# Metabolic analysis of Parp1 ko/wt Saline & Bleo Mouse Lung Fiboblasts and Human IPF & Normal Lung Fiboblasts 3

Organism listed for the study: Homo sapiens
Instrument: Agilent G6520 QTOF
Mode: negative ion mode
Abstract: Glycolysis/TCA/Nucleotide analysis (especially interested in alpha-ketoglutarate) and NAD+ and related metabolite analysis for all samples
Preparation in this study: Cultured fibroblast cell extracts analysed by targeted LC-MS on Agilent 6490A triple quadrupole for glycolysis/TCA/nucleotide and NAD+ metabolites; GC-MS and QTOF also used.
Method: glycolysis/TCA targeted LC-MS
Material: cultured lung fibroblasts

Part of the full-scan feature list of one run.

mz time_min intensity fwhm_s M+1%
199.007 7.09 1.1e3 10 -
242.176 7.09 9.8e2 7 -
417.075 7.09 7.1e2 23 -
209.087 7.11 1.3e3 5 -
469.941 7.11 6.7e2 29 -
152.932 7.12 9.7e2 9 -
339.028 7.12 7.8e2 12 -
239.088 7.14 8.3e2 7 -
481.967 7.16 5.9e2 9 -
176.989 7.17 1.1e3 31 -
180.033 7.17 6.9e2 17 -
1078.119 7.17 6.4e2 30 -
423.087 7.17 5.8e2 42 -
158.081 7.17 5.7e2 22 -
199.164 7.19 9.4e2 11 -
225.080 7.19 7.7e2 11 -
165.070 7.19 7.2e2 12 -
211.070 7.19 5.9e2 9 -
209.083 7.21 1.2e3 7 -
1036.058 7.21 5.9e2 51 -
271.083 7.22 7.0e2 9 -
984.991 7.22 6.5e2 19 -
208.931 7.24 9.8e2 6 -
339.033 7.24 9.2e2 36 -
250.039 7.24 5.9e2 31 -
208.069 7.25 1.1e3 7 -
242.173 7.25 7.7e2 12 -
221.081 7.25 6.5e2 13 -
377.084 7.25 6.2e2 17 -
265.149 7.25 6.1e2 13 -
897.014 7.29 1.5e3 17 -
1176.235 7.29 1.4e3 6 -
305.020 7.29 1.2e3 22 -
999.018 7.29 9.9e2 25 -
757.980 7.29 8.6e2 62 -
935.961 7.29 7.8e2 5 -
303.232 7.29 7.7e2 21 -
840.005 7.29 6.5e2 23 -
1015.991 7.29 5.9e2 31 -
181.007 7.29 5.8e2 11 -
